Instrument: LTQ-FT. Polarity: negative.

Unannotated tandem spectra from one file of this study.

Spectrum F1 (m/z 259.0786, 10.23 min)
145.053 22
196.121 53
213.059 999
230.978 192

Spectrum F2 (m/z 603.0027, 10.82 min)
210.938 38
240.983 43
323.049 999
328.947 32
359.110 35
377.081 76
419.040 28
423.092 24
428.868 23
439.959 24
441.031 343
466.830 75
470.113 129
483.117 336
491.129 36
518.893 26
560.149 629
585.122 241

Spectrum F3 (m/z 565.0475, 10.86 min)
323.083 999
324.191 80
385.135 20
403.042 23
482.812 25

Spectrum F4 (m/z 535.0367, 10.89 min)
323.174 999
385.175 20
403.136 45
450.931 29

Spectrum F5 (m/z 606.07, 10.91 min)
273.075 142
282.178 330
300.017 61
305.028 56
323.055 201
324.194 23
344.090 28
362.056 198
385.137 999
403.128 586
468.721 24
508.231 86
521.972 26
563.128 24

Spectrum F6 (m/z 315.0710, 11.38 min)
108.994 23
112.951 91
113.875 26
126.954 92
128.046 25
131.013 634
144.989 999
297.128 31

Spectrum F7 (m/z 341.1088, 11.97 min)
100.908 50
112.957 192
118.918 117
124.943 24
130.979 91
143.073 217
148.973 28
160.979 208
179.014 999
280.964 32

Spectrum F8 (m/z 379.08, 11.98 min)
217.107 102
341.167 999
342.125 316
343.233 100

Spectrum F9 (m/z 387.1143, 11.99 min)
341.152 999

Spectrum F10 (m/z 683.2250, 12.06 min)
341.152 999

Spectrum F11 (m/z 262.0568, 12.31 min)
95.990 202
127.965 91
138.094 37
142.043 483
155.950 45
157.954 999
172.049 75
187.916 41
200.002 141
202.082 912
217.986 236
218.966 90
244.105 48

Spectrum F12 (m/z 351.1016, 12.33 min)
132.008 200
174.938 999
291.048 79

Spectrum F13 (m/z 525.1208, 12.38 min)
158.056 32
201.997 83
218.158 28
262.057 999

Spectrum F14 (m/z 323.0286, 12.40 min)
96.876 114
135.066 28
138.897 35
145.149 31
150.938 37
160.973 57
193.070 23
210.942 999
232.034 44
233.104 211
263.101 60
280.031 328
293.132 23

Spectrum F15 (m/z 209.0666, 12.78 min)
84.964 87
96.950 30
98.986 48
111.011 147
129.000 999
140.988 85
158.937 494
191.073 21

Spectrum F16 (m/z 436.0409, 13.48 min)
259.119 47
372.149 999
421.031 30

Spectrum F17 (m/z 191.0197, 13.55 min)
110.884 999
128.950 23
172.890 207

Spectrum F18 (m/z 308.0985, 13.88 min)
127.961 999
178.993 24
289.042 26

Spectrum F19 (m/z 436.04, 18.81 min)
257.887 54
259.078 48
301.801 44
331.982 93
372.118 999
391.995 60
417.988 70

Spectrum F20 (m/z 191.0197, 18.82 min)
110.877 999
172.930 206

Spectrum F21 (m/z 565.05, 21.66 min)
210.959 29
308.137 76
309.252 79
323.033 999
375.298 20
380.429 27
414.339 29
433.187 38
463.019 22
475.221 30
547.221 28

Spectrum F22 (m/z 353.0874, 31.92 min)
135.068 59
173.042 34
179.035 451
191.075 999

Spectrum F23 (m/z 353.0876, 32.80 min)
135.094 72
172.967 28
179.007 412
191.014 999

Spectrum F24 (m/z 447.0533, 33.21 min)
205.051 345
222.803 37
224.124 64
227.089 40
241.136 258
251.270 112
254.145 76
259.139 999
269.247 58
274.188 37
275.086 577
285.266 46
291.060 308
367.147 128
415.457 26

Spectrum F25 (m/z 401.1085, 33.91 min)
249.178 183
267.102 999
383.242 44

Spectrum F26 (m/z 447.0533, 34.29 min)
138.965 73
194.908 41
204.941 213
205.895 59
227.080 105
241.091 85
250.987 171
253.911 57
259.003 999
260.086 167
269.071 189
270.163 42
275.015 461
276.011 74
291.100 275
292.180 61
367.233 117
368.063 81

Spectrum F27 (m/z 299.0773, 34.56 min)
137.004 999

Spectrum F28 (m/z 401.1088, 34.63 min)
151.023 24
249.055 211
267.078 999
383.212 50

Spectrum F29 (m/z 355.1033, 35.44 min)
193.103 999

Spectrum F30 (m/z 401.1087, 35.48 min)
193.045 208
355.119 999
